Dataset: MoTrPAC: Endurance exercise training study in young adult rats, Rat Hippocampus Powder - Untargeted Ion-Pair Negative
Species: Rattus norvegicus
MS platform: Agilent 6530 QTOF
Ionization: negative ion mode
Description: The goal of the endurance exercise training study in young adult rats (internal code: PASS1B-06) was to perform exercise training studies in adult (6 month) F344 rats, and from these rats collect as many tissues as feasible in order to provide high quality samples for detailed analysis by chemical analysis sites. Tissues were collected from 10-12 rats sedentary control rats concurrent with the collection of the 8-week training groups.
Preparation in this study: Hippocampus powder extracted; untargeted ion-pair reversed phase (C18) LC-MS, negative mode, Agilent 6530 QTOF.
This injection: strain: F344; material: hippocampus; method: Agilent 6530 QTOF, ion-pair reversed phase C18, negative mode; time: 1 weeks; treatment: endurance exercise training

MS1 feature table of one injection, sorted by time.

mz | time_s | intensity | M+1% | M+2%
580.982 | 443 | 1.1e3 | - | -
626.029 | 443 | 9.9e2 | - | -
463.012 | 444 | 1.3e3 | - | -
522.960 | 444 | 9.7e2 | - | -
700.119 | 445 | 1.9e3 | - | -
119.948 | 445 | 1.4e3 | - | -
299.007 | 445 | 1.2e3 | - | -
387.027 | 446 | 1.1e3 | - | -
115.922 | 446 | 9.7e2 | - | -
497.007 | 447 | 1.3e3 | - | -
574.045 | 448 | 1.7e3 | - | -
87.010 | 449 | 2.6e3 | - | -
552.065 | 449 | 1.9e3 | - | -
601.106 | 449 | 1.5e3 | - | -
490.993 | 449 | 1.3e3 | - | -
187.982 | 449 | 1.1e3 | - | -
914.102 | 449 | 9.8e2 | - | -
481.010 | 450 | 3.5e3 | - | -
103.004 | 450 | 2.4e3 | - | -
355.004 | 450 | 1.8e3 | - | -
733.014 | 450 | 1.6e3 | - | -
590.992 | 450 | 1.5e3 | - | -
339.008 | 450 | 1.4e3 | - | -
568.983 | 450 | 1.1e3 | - | -
622.983 | 450 | 1.1e3 | - | -
741.041 | 450 | 1.1e3 | - | -
1024.008 | 451 | 3.8e3 | 20 | -
459.031 | 451 | 3.4e3 | 17 | -
1008.013 | 451 | 2.3e3 | 41 | -
982.020 | 451 | 2.0e3 | - | -
985.005 | 451 | 1.7e3 | - | -
600.978 | 451 | 1.6e3 | - | -
442.993 | 451 | 1.2e3 | - | -
213.002 | 451 | 1.1e3 | - | -
625.161 | 451 | 1.1e3 | - | -
449.009 | 451 | 1.1e3 | - | -
437.003 | 451 | 1.1e3 | - | -
229.012 | 452 | 3.9e3 | - | -
465.001 | 452 | 2.2e3 | - | -
281.082 | 452 | 2.0e3 | - | -
580.128 | 452 | 2.0e3 | - | -
550.111 | 452 | 1.6e3 | - | -
602.108 | 452 | 1.6e3 | - | -
502.996 | 452 | 1.3e3 | - | -
575.000 | 452 | 1.2e3 | - | -
611.144 | 452 | 1.1e3 | - | -
572.094 | 452 | 1.1e3 | - | -
486.983 | 452 | 1.0e3 | - | -
59.015 | 453 | 2.1e3 | - | -
606.998 | 453 | 1.9e3 | - | -
320.092 | 453 | 1.6e3 | - | -
342.075 | 453 | 1.3e3 | - | -
524.992 | 453 | 1.2e3 | - | -
682.974 | 453 | 1.1e3 | - | -
350.109 | 454 | 3.0e3 | - | -
489.042 | 454 | 2.5e3 | - | -
100.934 | 454 | 1.4e3 | - | -
532.999 | 454 | 1.3e3 | - | -
628.977 | 454 | 1.2e3 | - | -
630.985 | 454 | 1.1e3 | - | -
456.993 | 454 | 1.0e3 | - | -
454.173 | 455 | 1.5e3 | - | -
171.987 | 455 | 1.3e3 | - | -
572.990 | 455 | 1.3e3 | - | -
221.030 | 456 | 1.7e3 | - | -
214.182 | 457 | 2.0e3 | - | -
473.031 | 457 | 1.6e3 | - | -
654.997 | 457 | 1.1e3 | - | -
608.988 | 457 | 9.7e2 | - | -
1051.947 | 458 | 2.0e3 | - | -
217.003 | 458 | 1.6e3 | - | -
578.999 | 458 | 1.4e3 | 47 | -
374.992 | 458 | 1.4e3 | - | -
296.184 | 458 | 1.3e3 | - | -
482.979 | 458 | 1.1e3 | - | -
490.986 | 458 | 1.0e3 | - | -
495.013 | 458 | 9.7e2 | - | -
381.009 | 459 | 1.8e3 | - | -
587.007 | 459 | 1.8e3 | - | -
572.982 | 459 | 1.6e3 | - | -
580.984 | 459 | 1.2e3 | - | -
516.952 | 459 | 1.0e3 | - | -
387.027 | 459 | 9.9e2 | - | -
115.921 | 460 | 1.4e3 | - | -
555.033 | 460 | 1.3e3 | - | -
522.970 | 460 | 1.3e3 | - | -
130.945 | 461 | 4.3e3 | - | -
505.000 | 461 | 2.3e3 | - | -
422.998 | 461 | 1.9e3 | - | -
496.998 | 461 | 1.8e3 | - | -
498.986 | 461 | 1.3e3 | - | -
577.018 | 461 | 1.3e3 | - | -
141.018 | 461 | 1.1e3 | - | -
644.986 | 461 | 9.9e2 | - | -
132.924 | 462 | 1.6e3 | - | -
480.984 | 462 | 1.3e3 | - | -
651.037 | 462 | 1.3e3 | - | -
119.947 | 462 | 1.2e3 | - | -
654.985 | 462 | 1.0e3 | - | -
607.024 | 463 | 3.4e3 | 26 | -
494.200 | 463 | 1.9e3 | - | -
463.012 | 463 | 1.9e3 | - | -
602.998 | 463 | 1.8e3 | 34 | -
511.227 | 463 | 1.7e3 | - | -
571.029 | 463 | 9.7e2 | - | -
629.002 | 463 | 9.7e2 | - | -
363.007 | 464 | 4.1e3 | - | -
585.043 | 464 | 4.0e3 | - | -
438.993 | 464 | 3.0e3 | - | -
303.032 | 464 | 2.3e3 | - | -
527.011 | 464 | 2.2e3 | - | -
511.022 | 464 | 2.2e3 | - | -
563.059 | 464 | 1.7e3 | - | -
845.067 | 464 | 1.6e3 | - | -
358.945 | 464 | 1.5e3 | - | -
565.013 | 464 | 1.2e3 | - | -
793.027 | 464 | 1.0e3 | - | -
640.950 | 464 | 1.0e3 | - | -
704.996 | 464 | 9.9e2 | - | -
445.010 | 465 | 3.1e3 | 21 | -
520.996 | 465 | 3.1e3 | - | -
563.013 | 465 | 2.2e3 | - | -
423.026 | 465 | 2.1e3 | - | -
867.055 | 465 | 1.8e3 | - | -
496.192 | 465 | 1.7e3 | - | -
801.063 | 465 | 1.4e3 | - | -
889.038 | 465 | 1.3e3 | - | -
372.170 | 465 | 1.2e3 | - | -
667.000 | 465 | 1.0e3 | - | -
478.951 | 465 | 1.0e3 | - | -
390.143 | 465 | 1.0e3 | - | -
541.034 | 466 | 4.1e3 | - | -
823.044 | 466 | 1.6e3 | - | -
638.999 | 466 | 1.5e3 | - | -
982.012 | 466 | 1.4e3 | - | -
344.000 | 466 | 1.3e3 | - | -
467.054 | 466 | 1.2e3 | - | -
733.011 | 466 | 1.1e3 | - | -
417.012 | 466 | 1.0e3 | - | -
512.969 | 466 | 1.0e3 | - | -
451.002 | 467 | 3.4e3 | - | -
429.020 | 467 | 3.3e3 | - | -
96.970 | 467 | 1.0e3 | - | -
865.068 | 470 | 1.7e3 | - | -
775.036 | 470 | 1.5e3 | - | -
887.051 | 470 | 1.2e3 | - | -
627.021 | 470 | 1.1e3 | - | -
983.993 | 471 | 2.5e3 | - | -
627.066 | 471 | 1.4e3 | - | -
797.021 | 471 | 1.4e3 | - | -
621.004 | 471 | 1.1e3 | - | -
1121.045 | 471 | 1.1e3 | - | -
839.041 | 472 | 4.4e3 | 32 | -
553.048 | 472 | 3.1e3 | - | -
268.917 | 472 | 2.2e3 | - | -
509.017 | 472 | 2.1e3 | - | -
1185.060 | 472 | 2.0e3 | 49 | 30
685.009 | 472 | 1.6e3 | - | -
690.020 | 472 | 1.4e3 | - | -
536.992 | 472 | 1.2e3 | - | -
302.005 | 472 | 1.1e3 | - | -
599.986 | 472 | 1.1e3 | - | -
754.024 | 473 | 4.4e3 | - | -
422.955 | 473 | 4.3e3 | - | -
691.029 | 473 | 3.6e3 | 32 | -
861.026 | 473 | 3.3e3 | 29 | 34
429.989 | 473 | 3.2e3 | - | -
449.058 | 473 | 3.2e3 | - | -
405.032 | 473 | 3.0e3 | - | -
503.000 | 473 | 2.9e3 | - | -
471.040 | 473 | 1.9e3 | - | -
1135.017 | 473 | 1.9e3 | 44 | -
767.024 | 473 | 1.9e3 | - | -
1009.047 | 473 | 1.8e3 | - | -
442.986 | 473 | 1.7e3 | - | -
423.968 | 473 | 1.7e3 | - | -
511.033 | 473 | 1.6e3 | - | -
1163.079 | 473 | 1.5e3 | - | -
1036.038 | 473 | 1.2e3 | 97 | 68
575.030 | 473 | 1.2e3 | - | -
560.202 | 473 | 1.2e3 | - | -
899.058 | 473 | 1.2e3 | - | -
1094.021 | 473 | 1.2e3 | - | -
441.947 | 473 | 1.1e3 | - | -
1049.026 | 473 | 1.1e3 | - | -
542.955 | 473 | 1.1e3 | - | -
745.033 | 473 | 1.1e3 | - | -
514.964 | 473 | 9.8e2 | - | -
427.013 | 474 | 3.7e3 | - | -
789.003 | 474 | 2.8e3 | 32 | -
1031.030 | 474 | 2.2e3 | 53 | -
1100.045 | 474 | 2.1e3 | 56 | -
1113.041 | 474 | 1.8e3 | - | -
481.015 | 474 | 1.7e3 | - | -
706.993 | 474 | 1.6e3 | - | -
524.982 | 474 | 1.6e3 | - | -
438.976 | 474 | 1.6e3 | - | -
713.009 | 474 | 1.5e3 | - | -
832.984 | 474 | 1.3e3 | - | -
769.992 | 474 | 1.2e3 | - | -
931.078 | 474 | 1.1e3 | - | -
768.968 | 474 | 9.7e2 | - | -
492.983 | 475 | 2.3e3 | - | -
1116.009 | 475 | 1.4e3 | - | -
700.156 | 475 | 1.2e3 | - | -
527.960 | 476 | 1.3e3 | - | -
748.006 | 476 | 9.7e2 | - | -
1057.049 | 479 | 2.8e3 | - | -
1163.004 | 479 | 1.2e3 | - | -
1010.051 | 479 | 1.1e3 | - | -
1178.014 | 479 | 1.1e3 | - | -
59.011 | 479 | 9.9e2 | - | -
1065.044 | 480 | 3.7e3 | - | -
983.925 | 480 | 2.4e3 | - | -
738.999 | 480 | 1.5e3 | - | -
78.955 | 480 | 1.1e3 | - | -
970.058 | 480 | 9.9e2 | - | -
1043.060 | 481 | 3.6e3 | 46 | -
1049.071 | 481 | 3.5e3 | 46 | -
754.009 | 481 | 3.4e3 | - | -
348.020 | 481 | 3.2e3 | - | -
1139.021 | 481 | 2.8e3 | 61 | -
61.985 | 481 | 2.6e3 | - | -
532.010 | 481 | 2.6e3 | - | -
1076.082 | 481 | 2.0e3 | - | -
1066.063 | 481 | 1.9e3 | - | -
913.544 | 481 | 1.7e3 | 59 | -
770.016 | 481 | 1.6e3 | - | -
847.978 | 481 | 1.6e3 | - | -
1128.999 | 481 | 1.5e3 | - | -
817.997 | 481 | 1.5e3 | - | -
851.976 | 481 | 1.4e3 | 33 | -
1104.042 | 481 | 1.4e3 | - | -
1087.556 | 481 | 1.3e3 | - | -
1193.028 | 481 | 1.1e3 | - | -
829.996 | 481 | 1.1e3 | - | -
1084.572 | 482 | 3.0e3 | - | -
833.002 | 482 | 2.5e3 | - | -
444.984 | 482 | 2.4e3 | - | -
466.004 | 482 | 2.3e3 | - | -
446.934 | 482 | 2.3e3 | - | -
459.990 | 482 | 2.2e3 | - | -
749.041 | 482 | 1.9e3 | - | -
1072.053 | 482 | 1.7e3 | - | -
918.055 | 482 | 1.5e3 | - | -
410.007 | 482 | 1.4e3 | - | -
1154.026 | 482 | 1.2e3 | - | -
577.018 | 482 | 1.2e3 | - | -
363.054 | 485 | 4.1e3 | - | -
769.072 | 485 | 3.7e3 | - | -
384.033 | 485 | 3.2e3 | - | -
1097.140 | 485 | 3.1e3 | - | -
833.066 | 485 | 3.0e3 | - | -
811.041 | 485 | 2.0e3 | - | -
461.976 | 485 | 1.5e3 | - | -
1196.081 | 485 | 1.5e3 | - | -
1124.089 | 485 | 1.5e3 | 64 | -
1154.114 | 485 | 1.4e3 | - | -
845.062 | 485 | 1.2e3 | - | -
802.047 | 485 | 1.2e3 | - | -
1071.125 | 485 | 1.1e3 | - | -
839.041 | 486 | 1.1e3 | - | -
728.115 | 486 | 1.1e3 | - | -
826.050 | 487 | 2.3e3 | 39 | -
917.050 | 487 | 1.9e3 | - | -
542.022 | 487 | 1.9e3 | - | -
469.013 | 487 | 1.4e3 | - | -
852.037 | 487 | 1.1e3 | - | -
1069.111 | 487 | 1.1e3 | - | -
699.074 | 489 | 1.8e3 | - | -
463.010 | 489 | 1.5e3 | - | -
336.017 | 490 | 1.0e3 | - | -
721.057 | 491 | 1.6e3 | - | -
59.015 | 492 | 1.2e3 | - | -
422.998 | 493 | 1.1e3 | - | -
587.004 | 494 | 1.1e3 | - | -
217.003 | 496 | 1.3e3 | - | -
161.914 | 499 | 9.8e2 | - | -
134.047 | 500 | 1.3e3 | - | -
116.929 | 503 | 1.5e3 | - | -
658.260 | 503 | 1.2e3 | 41 | -
505.001 | 504 | 1.0e3 | - | -
130.945 | 505 | 2.5e3 | - | -
225.925 | 507 | 1.1e3 | - | -
709.119 | 509 | 4.5e3 | - | -
1118.083 | 509 | 1.8e3 | - | -
884.285 | 509 | 9.7e2 | - | -
899.624 | 510 | 3.4e3 | 32 | -
1082.141 | 510 | 2.2e3 | - | -
670.094 | 510 | 1.9e3 | - | -
558.073 | 510 | 1.7e3 | - | -
576.074 | 510 | 1.7e3 | - | -
628.091 | 510 | 1.3e3 | - | -
64.636 | 510 | 1.3e3 | - | -
472.085 | 510 | 1.3e3 | - | -
1183.123 | 510 | 1.1e3 | - | -
433.037 | 510 | 1.1e3 | - | -
1035.145 | 510 | 9.7e2 | - | -
1065.170 | 511 | 4.6e3 | 22 | -
1096.103 | 511 | 4.2e3 | 49 | 56
63.454 | 511 | 3.7e3 | - | -
1074.159 | 511 | 3.6e3 | - | -
797.104 | 511 | 2.6e3 | - | -
707.136 | 511 | 2.3e3 | - | -
792.092 | 511 | 2.2e3 | - | -
1063.668 | 511 | 2.2e3 | - | -
1013.163 | 511 | 2.1e3 | - | -
63.373 | 511 | 2.0e3 | - | -
91.794 | 511 | 1.9e3 | - | -
63.507 | 511 | 1.9e3 | - | -
319.037 | 511 | 1.6e3 | - | -
62.172 | 511 | 1.4e3 | - | -
83.125 | 511 | 1.3e3 | - | -
64.746 | 511 | 1.2e3 | - | -
52.927 | 511 | 1.2e3 | - | -
62.494 | 511 | 1.2e3 | - | -
66.539 | 511 | 1.2e3 | - | -
51.301 | 511 | 1.1e3 | - | -
91.981 | 511 | 1.1e3 | - | -
57.468 | 511 | 9.7e2 | - | -
59.909 | 512 | 3.8e3 | - | -
61.062 | 512 | 3.2e3 | - | -
61.168 | 512 | 3.0e3 | - | -
60.038 | 512 | 2.7e3 | - | -
124.245 | 512 | 2.7e3 | - | -
80.565 | 512 | 2.5e3 | - | -
793.048 | 512 | 2.5e3 | - | -
461.998 | 512 | 2.5e3 | - | -
102.174 | 512 | 2.3e3 | - | -
61.538 | 512 | 2.1e3 | - | -
78.962 | 512 | 2.0e3 | - | -
89.744 | 512 | 1.9e3 | - | -
61.221 | 512 | 1.8e3 | - | -
80.625 | 512 | 1.8e3 | - | -
100.677 | 512 | 1.8e3 | - | -
89.651 | 512 | 1.7e3 | - | -
63.405 | 512 | 1.7e3 | - | -
91.888 | 512 | 1.7e3 | - | -
1054.199 | 512 | 1.7e3 | - | -
1074.659 | 512 | 1.7e3 | - | -
1077.184 | 512 | 1.6e3 | - | -
79.386 | 512 | 1.6e3 | - | -
80.741 | 512 | 1.6e3 | - | -
125.728 | 512 | 1.5e3 | - | -
81.932 | 512 | 1.5e3 | - | -
75.137 | 512 | 1.5e3 | - | -
361.075 | 512 | 1.5e3 | - | -
90.766 | 512 | 1.4e3 | - | -
127.432 | 512 | 1.4e3 | - | -
61.273 | 512 | 1.3e3 | - | -
106.439 | 512 | 1.3e3 | - | -
1140.105 | 512 | 1.3e3 | - | -
61.656 | 512 | 1.2e3 | - | -
125.461 | 512 | 1.2e3 | - | -
60.274 | 512 | 1.0e3 | - | -
60.116 | 513 | 3.8e3 | - | -
59.881 | 513 | 3.4e3 | - | -
1059.159 | 513 | 3.4e3 | 92 | -
59.802 | 513 | 3.0e3 | - | -
61.697 | 513 | 3.0e3 | - | -
61.115 | 513 | 2.9e3 | - | -
79.267 | 513 | 2.8e3 | - | -
79.328 | 513 | 2.7e3 | - | -
81.871 | 513 | 2.5e3 | - | -
62.281 | 513 | 2.3e3 | - | -
59.854 | 513 | 2.2e3 | - | -
61.010 | 513 | 2.2e3 | - | -
62.226 | 513 | 2.2e3 | - | -
100.808 | 513 | 2.2e3 | - | -
666.101 | 513 | 2.1e3 | - | -
79.209 | 513 | 2.1e3 | - | -
80.684 | 513 | 2.0e3 | - | -
102.237 | 513 | 1.8e3 | - | -
79.149 | 513 | 1.7e3 | - | -
102.303 | 513 | 1.5e3 | - | -
100.873 | 513 | 1.5e3 | - | -
89.929 | 513 | 1.3e3 | - | -
126.471 | 513 | 1.3e3 | - | -
125.872 | 513 | 1.3e3 | - | -
75.177 | 513 | 1.3e3 | - | -
60.167 | 513 | 1.3e3 | - | -
74.231 | 513 | 1.2e3 | - | -
62.973 | 513 | 1.1e3 | - | -
107.525 | 513 | 1.1e3 | - | -
1070.148 | 514 | 4.1e3 | 81 | -
61.618 | 514 | 2.8e3 | - | -
61.776 | 514 | 2.3e3 | - | -
62.386 | 514 | 2.2e3 | - | -
63.293 | 514 | 2.1e3 | - | -
62.334 | 514 | 2.1e3 | - | -
91.700 | 514 | 1.7e3 | - | -
126.580 | 514 | 1.5e3 | - | -
96.970 | 514 | 1.4e3 | - | -
125.940 | 514 | 1.4e3 | - | -
81.990 | 514 | 1.4e3 | - | -
63.564 | 514 | 1.4e3 | - | -
907.609 | 514 | 1.3e3 | 80 | -
151.317 | 514 | 1.2e3 | - | -
64.260 | 514 | 1.1e3 | - | -
60.953 | 514 | 1.1e3 | - | -
